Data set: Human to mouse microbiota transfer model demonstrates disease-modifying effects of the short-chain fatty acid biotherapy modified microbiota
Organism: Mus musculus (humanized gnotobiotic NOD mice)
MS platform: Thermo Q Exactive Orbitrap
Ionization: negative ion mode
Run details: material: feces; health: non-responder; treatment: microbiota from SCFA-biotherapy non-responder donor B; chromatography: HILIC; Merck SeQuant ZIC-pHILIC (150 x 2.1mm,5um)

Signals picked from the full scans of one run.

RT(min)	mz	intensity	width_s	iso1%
12.75	368.0980	4.3e5	39	-
12.75	156.0778	4.3e5	15	-
12.75	218.0548	3.9e5	20	-
12.76	166.9573	2.6e6	100	-
12.76	154.0620	9.5e5	20	-
12.76	156.9430	7.3e5	149	-
12.76	298.1055	4.6e5	24	-
12.76	192.0593	3.2e5	23	-
12.78	199.0286	5.7e5	17	-
12.78	413.1305	4.7e5	25	-
12.78	403.0871	4.3e5	21	-
12.78	341.0881	3.6e5	26	-
12.78	121.0294	3.6e5	16	-
12.78	265.0413	3.3e5	23	-
12.78	204.0706	3.1e5	55	-
12.79	178.0720	3.1e6	18	-
12.79	194.0433	1.8e6	26	-
12.79	122.0247	7.4e5	20	-
12.79	193.0716	6.5e5	27	-
12.79	89.0240	5.4e5	10	-
12.81	318.0822	6.4e5	26	-
12.81	194.0822	3.9e5	24	-
12.82	232.0825	1.7e6	57	-
12.82	313.0565	1.5e6	25	15
12.82	154.0145	8.3e5	22	-
12.82	284.0761	7.1e5	64	-
12.82	117.0192	6.3e5	25	-
12.82	152.0829	6.2e5	23	-
12.82	357.0763	5.0e5	17	-
12.82	345.1664	4.0e5	26	-
12.82	385.1615	3.8e5	44	-
12.84	288.1221	1.3e6	50	-
12.84	403.0545	3.2e5	34	-
12.86	325.0785	4.7e5	14	-
12.86	234.0360	3.8e5	32	-
12.87	190.0720	2.4e6	23	-
12.87	302.0876	7.4e5	24	-
12.87	224.0675	4.7e5	13	-
12.87	311.0769	3.8e5	22	-
12.87	264.0725	3.7e5	28	-
12.89	162.0771	1.0e6	20	-
12.90	129.0193	1.7e6	42	-
12.90	258.1821	1.1e6	18	-
12.90	281.0661	8.8e5	29	-
12.92	319.1155	5.8e5	20	-
12.93	405.0710	1.0e6	107	-
12.93	148.0767	6.3e5	19	-
12.93	273.1213	5.2e5	19	-
12.93	450.1611	4.0e5	74	-
12.93	139.0378	3.9e5	11	-
12.93	347.0968	3.7e5	20	-
12.93	354.1418	3.6e5	11	-
12.95	348.0811	8.3e5	15	-
12.95	183.0274	6.4e5	14	-
12.96	158.1185	3.2e6	13	8
12.96	289.0693	8.1e5	23	-
12.96	231.0985	6.7e5	37	-
12.96	263.0970	5.4e5	18	-
12.96	195.0387	3.1e5	36	-
12.98	253.0929	2.9e6	20	-
12.98	267.0721	2.3e6	87	-
12.98	167.0209	1.5e6	15	-
12.98	284.0445	1.4e6	15	-
12.99	304.1035	1.8e6	85	-
12.99	185.0124	1.2e6	14	-
12.99	99.0450	7.6e5	14	-
12.99	308.0128	4.9e5	17	-
12.99	339.1921	4.5e5	9	-
12.99	365.0127	3.3e5	18	-
13.01	113.0355	2.3e6	17	-
13.01	362.1830	1.6e6	19	27
13.01	419.1409	1.1e6	13	20
13.01	144.1028	4.9e5	12	-
13.01	232.0935	4.6e5	35	-
13.01	268.0684	4.2e5	13	-
13.01	229.0829	3.6e5	38	-
13.02	282.1092	2.2e6	22	-
13.02	197.0453	1.5e6	29	-
13.02	239.0770	1.1e6	31	-
13.02	511.0850	8.7e5	15	-
13.02	89.0240	6.7e5	14	-
13.02	387.1515	3.7e5	45	-
13.02	360.1402	3.6e5	16	-
13.02	206.1032	3.4e5	15	-
13.02	390.1376	3.3e5	60	-
13.04	280.1039	2.1e6	27	15
13.04	343.0309	1.6e6	15	15
13.04	242.0411	1.3e6	19	-
13.04	190.0937	9.5e5	15	-
13.04	468.1722	7.6e5	57	-
13.04	187.0224	7.3e5	13	-
13.04	545.1716	6.0e5	25	-
13.04	151.0611	4.4e5	17	-
13.04	159.0773	3.6e5	20	-
13.04	328.1020	3.6e5	31	-
13.07	132.0665	7.7e5	18	-
13.07	165.0631	4.2e5	10	-
13.07	165.0204	3.8e5	15	-
13.08	237.0404	2.7e6	16	-
13.08	245.1141	1.8e6	58	13
13.08	258.1088	1.4e6	14	-
13.08	165.0549	7.9e5	15	-
13.08	489.1461	6.1e5	34	43
13.08	165.0290	4.8e5	30	-
13.08	300.0720	4.5e5	44	-
13.08	276.0549	3.6e5	24	-
13.08	220.0609	3.5e5	13	-
13.08	328.1339	3.4e5	16	-
13.08	211.0012	3.4e5	5	-
13.10	230.1143	6.9e5	15	-
13.10	450.1246	4.5e5	25	-
13.11	242.0667	9.0e5	91	-
13.11	345.1083	3.2e5	34	-
13.13	182.9967	1.8e6	22	-
13.13	296.0864	1.3e6	20	-
13.13	275.0761	1.1e6	31	-
13.13	145.0617	6.2e5	24	-
13.13	202.0830	5.7e5	21	-
13.13	429.1480	5.0e5	28	-
13.13	279.0723	4.7e5	59	-
13.13	369.0819	3.6e5	21	-
13.13	238.0438	3.3e5	13	-
13.13	279.1346	3.2e5	12	-
13.14	211.0281	4.2e5	15	-
13.14	461.1508	4.0e5	39	-
13.16	201.0402	1.5e6	22	-
13.16	164.0388	1.0e6	17	-
13.16	89.0241	6.2e5	36	-
13.16	311.0989	5.0e5	113	-
13.16	234.0617	4.8e5	17	-
13.16	488.3079	3.5e5	92	-
13.16	328.1162	3.3e5	19	-
13.17	288.0818	5.2e5	67	-
13.17	246.0441	4.5e5	20	-
13.17	293.0453	3.3e5	15	-
13.19	216.0512	1.1e6	32	-
13.19	289.0918	6.4e5	35	-
13.19	539.1031	4.1e5	33	-
13.23	344.0979	3.3e5	102	-
13.25	244.0460	1.7e6	16	11
13.25	428.1424	1.6e6	25	-
13.25	634.1057	5.2e5	18	-
13.25	316.5498	3.7e5	15	-
13.25	256.0591	3.3e5	18	-
13.25	401.0720	3.2e5	49	-
13.26	411.0575	8.3e5	19	-
13.26	352.1256	4.2e5	26	-
13.28	343.1029	6.8e5	33	-
13.28	221.0125	6.0e5	15	-
13.28	201.1244	5.9e5	16	-
13.28	677.2138	5.8e5	15	36
13.28	87.0086	3.5e5	25	-
13.29	173.0930	1.4e6	21	-
13.29	256.0939	1.4e6	24	-
13.29	285.1091	5.0e5	30	-
13.29	195.0762	3.3e5	19	-
13.31	314.1442	1.1e6	16	-
13.31	225.0604	5.0e5	26	-
13.31	248.0873	4.9e5	19	-
13.31	170.9968	4.7e5	15	-
13.32	174.0771	1.7e6	17	-
13.32	335.1230	8.4e5	13	24
13.32	359.0752	5.9e5	38	-
13.32	257.0779	5.7e5	36	-
13.32	115.0036	5.4e5	27	-
13.34	809.2560	4.9e5	18	-
13.34	299.1365	4.6e5	17	-
13.34	335.0776	3.9e5	27	-
13.36	279.0962	4.0e5	32	-
13.36	244.0939	3.8e5	16	-
13.36	355.1258	3.2e5	34	-
13.37	327.1170	5.9e5	21	-
13.37	278.0881	5.5e5	33	-
13.37	307.0666	3.6e5	21	-
13.37	448.1458	3.2e5	96	-
13.37	372.2236	3.2e5	35	-
13.39	308.0988	2.9e6	23	17
13.39	224.0564	2.6e6	47	-
13.39	189.0768	1.1e6	35	-
13.39	330.0809	4.6e5	22	-
13.39	87.0086	3.2e5	14	-
13.40	251.0565	1.1e6	23	-
13.40	194.0324	7.1e5	26	-
13.42	426.1264	2.6e6	19	21
13.42	294.0842	2.3e6	19	12
13.42	318.1307	1.8e6	37	-
13.42	461.1879	5.4e5	46	-
13.42	366.0459	4.4e5	20	-
13.42	448.1083	3.7e5	18	-
13.42	317.0845	3.4e5	29	-
13.43	295.1034	2.7e6	47	-
13.43	245.0779	7.2e5	22	-
13.43	236.0570	3.7e5	32	-
13.45	257.1142	3.0e6	38	9
13.45	207.0298	1.7e6	15	15
13.48	334.0773	1.9e6	32	-
13.48	238.0720	1.7e6	15	-
13.48	163.0247	1.2e6	17	-
13.48	405.0478	8.5e5	21	22
13.48	625.0940	3.2e5	14	-
13.49	364.0492	7.4e5	21	-
13.49	345.0804	7.2e5	57	-
13.49	285.0847	3.2e5	23	-
13.51	440.2550	1.9e6	49	-
13.51	345.1418	7.3e5	29	-
13.51	324.1309	6.4e5	48	-
13.51	310.0788	4.2e5	23	-
13.51	321.1681	3.4e5	24	-
13.52	241.1306	2.5e6	18	12
13.52	94.0297	3.3e5	49	-
13.54	271.1299	7.4e5	18	-
13.54	306.1066	6.5e5	13	-
13.54	351.0389	5.4e5	20	-
13.54	224.0202	4.6e5	27	-
13.54	188.9862	3.6e5	15	-
13.54	179.5669	3.4e5	74	-
13.55	276.1281	1.0e6	17	-
13.55	226.0721	9.0e5	46	-
13.55	191.0671	5.2e5	25	-
13.55	941.2968	3.9e5	18	58
13.55	159.0662	3.9e5	45	-
13.55	355.1501	3.9e5	41	-
13.57	212.0564	1.2e6	35	-
13.57	220.0825	7.5e5	48	-
13.57	243.0621	5.2e5	18	-
13.57	273.1456	4.9e5	20	-
13.57	338.1094	4.2e5	30	-
13.57	356.1574	4.0e5	11	-
13.58	297.1066	7.2e5	25	-
13.58	195.0080	5.1e5	15	-
13.61	318.0655	6.2e5	20	-
13.61	414.1383	6.0e5	18	40
13.61	331.0808	4.1e5	49	-
13.61	362.1327	4.0e5	19	-
13.61	375.1392	3.9e5	23	-
13.61	184.0726	3.8e5	25	-
13.61	326.0870	3.3e5	20	-
13.63	187.0611	8.2e5	60	-
13.63	405.1505	6.5e5	28	-
13.63	274.0563	5.7e5	24	-
13.63	263.0966	3.5e5	18	-
13.64	363.1664	1.5e6	17	22
13.64	507.2450	3.6e5	15	-
13.64	206.0383	3.3e5	20	-
13.66	301.1045	2.0e6	25	-
13.66	302.1358	1.5e6	19	-
13.66	189.0476	6.4e5	18	-
13.66	358.0554	5.9e5	20	-
13.66	441.2587	5.7e5	39	-
13.66	303.0620	3.9e5	9	-
13.66	413.1565	3.3e5	38	-
13.67	245.0927	4.6e5	18	-
13.67	283.1040	3.2e5	33	-
13.69	355.1132	1.1e6	15	-
13.69	368.0382	6.1e5	18	-
13.69	536.1641	3.2e5	22	-
13.70	313.0986	1.3e6	24	-
13.70	250.0450	8.5e5	16	-
13.70	152.9862	6.7e5	14	-
13.70	89.0240	5.6e5	8	-
13.72	228.0366	1.2e6	20	-
13.72	238.0832	6.4e5	32	-
13.72	253.1191	6.2e5	22	-
13.72	154.0181	5.9e5	22	-
13.72	297.0834	3.7e5	70	-
13.73	333.1309	8.1e5	14	-
13.73	337.0722	4.2e5	19	-
13.73	123.0693	3.8e5	18	-
13.75	374.1567	1.3e6	23	13
13.75	286.1054	1.2e6	31	-
13.75	160.0614	1.0e6	38	-
13.75	186.5747	5.0e5	28	-
13.75	206.0667	4.8e5	27	-
13.75	107.0488	4.6e5	17	-
13.76	272.0889	1.5e6	28	-
13.76	203.1036	1.1e6	18	-
13.76	285.0606	5.9e5	27	-
13.78	94.9805	2.1e6	181	-
13.78	303.1199	1.9e6	39	-
13.78	679.2284	5.5e5	17	35
13.78	222.0195	4.5e5	16	-
13.78	456.1733	4.2e5	21	-
13.78	419.1672	4.1e5	20	-
13.78	152.0352	3.7e5	19	-
13.78	218.0778	3.7e5	32	-
13.79	296.0764	9.9e5	21	-
13.79	219.0873	3.6e5	32	-
13.81	182.0570	6.1e5	24	-
13.81	209.0454	5.3e5	24	-
13.81	89.0241	5.0e5	15	-
13.81	299.0409	4.8e5	18	-
13.81	289.1053	4.1e5	23	-
13.81	197.0124	3.8e5	22	-
13.81	335.0560	3.5e5	15	-
13.81	373.1353	3.5e5	13	-
13.81	219.1754	3.2e5	181	-
13.83	196.0251	8.9e5	24	-
13.83	369.0491	4.5e5	26	-
13.84	239.1149	1.3e6	15	-
13.84	373.1600	6.6e5	27	-
13.84	343.0609	5.5e5	19	29
13.84	266.0280	5.4e5	19	-
13.84	186.0518	4.0e5	17	-
13.86	339.0931	1.3e6	35	-
13.86	312.1201	7.7e5	20	-
13.86	251.0965	4.8e5	28	-
13.87	280.1041	2.0e6	26	-
13.87	155.0654	7.3e5	16	-
13.90	199.0611	6.1e5	34	-
13.90	335.0922	4.5e5	25	-
13.90	176.0443	4.0e5	15	-
13.92	190.0720	7.4e5	17	-
13.92	284.0386	5.4e5	25	-
13.92	274.0807	4.5e5	15	-
13.92	152.0640	3.6e5	16	-
13.92	292.0901	3.3e5	13	-
13.92	276.0488	3.2e5	25	-
13.93	360.1419	9.3e5	52	-
13.93	326.0644	5.6e5	18	32
13.93	230.0125	3.5e5	15	-
13.95	350.1583	4.6e5	15	-
13.95	385.0444	3.6e5	26	-
13.96	181.0717	1.6e6	20	-
13.96	256.0717	3.4e5	24	-
13.96	87.0086	3.2e5	20	-
13.98	258.0614	1.3e6	31	-
13.98	224.0676	1.2e6	17	-
13.98	371.1579	6.4e5	31	-
13.98	248.1138	5.1e5	20	-
13.98	357.0825	3.9e5	35	-
13.98	194.0749	3.4e5	15	-
14.01	210.0773	6.2e5	25	-
14.01	307.0919	4.0e5	29	-
14.02	223.0249	3.4e5	23	-
14.04	176.0563	1.5e6	28	-
14.04	222.0983	1.2e6	26	-
14.04	341.1341	5.8e5	23	-
14.04	277.0561	4.2e5	26	-
14.05	391.1350	6.3e5	26	-
14.05	394.1248	4.8e5	25	-
14.05	332.1107	3.4e5	38	-
14.07	333.0283	9.6e5	19	-
14.07	388.1835	4.6e5	14	-
14.08	306.0914	2.1e6	29	-
14.08	243.0179	1.3e6	48	-
14.08	343.1502	3.2e5	56	-
14.10	94.9805	2.3e6	35	-
14.10	126.5298	6.7e5	25	-
14.10	414.1985	6.4e5	16	-
14.10	285.0285	4.6e5	16	-
14.10	225.0497	4.2e5	19	-
14.10	373.1248	3.6e5	34	-
14.10	169.0505	3.2e5	34	-
14.11	202.0356	1.2e6	31	-
14.11	185.0566	7.1e5	19	-
14.11	313.0564	6.4e5	25	-
14.11	325.1150	6.3e5	54	-
14.11	190.0509	5.9e5	23	-
14.11	366.1402	3.6e5	25	-
14.13	129.0193	7.2e5	20	-
14.14	275.0888	1.5e6	48	15
14.14	261.1092	6.9e5	38	-
14.14	235.0459	6.5e5	25	-
14.14	158.0458	4.2e5	25	-
14.14	547.1867	3.6e5	21	-
14.14	345.1661	3.6e5	17	-
14.14	314.0872	3.3e5	22	-
14.16	191.0196	1.8e6	46	-
14.16	248.0773	1.4e6	55	-
14.16	472.1585	1.1e6	15	26
14.16	209.0664	6.4e5	36	-
14.16	217.1191	5.1e5	18	-
14.16	295.1296	3.2e5	15	-
14.17	335.1460	5.8e5	18	-
14.19	124.0402	1.3e6	36	-
14.19	424.1829	3.4e5	20	-
14.19	234.0981	3.2e5	35	-
14.20	231.0984	1.1e6	43	-
14.20	220.0616	4.6e5	19	-
14.20	800.2495	3.3e5	25	-
14.22	387.1514	4.5e5	36	-
14.22	319.1147	4.2e5	23	-
14.23	288.1212	1.0e6	19	-
14.23	286.0915	1.0e6	37	-
14.23	311.1224	8.4e5	18	-
14.23	269.1139	7.9e5	21	-
14.23	229.0022	3.3e5	17	-
14.25	281.1255	2.0e6	16	-
14.25	487.3052	1.0e6	145	-
14.25	331.1506	3.8e5	33	-
14.28	207.9920	1.8e6	18	-
14.28	157.0141	7.3e5	24	-
14.28	245.0431	3.9e5	18	-
14.28	489.3028	3.8e5	26	-
14.28	401.1195	3.6e5	33	-
14.30	415.1719	1.5e6	64	-
14.30	295.0913	3.9e5	22	-
14.31	509.0931	8.3e5	21	-
14.31	392.1937	4.4e5	15	-
14.31	313.1145	3.3e5	13	-
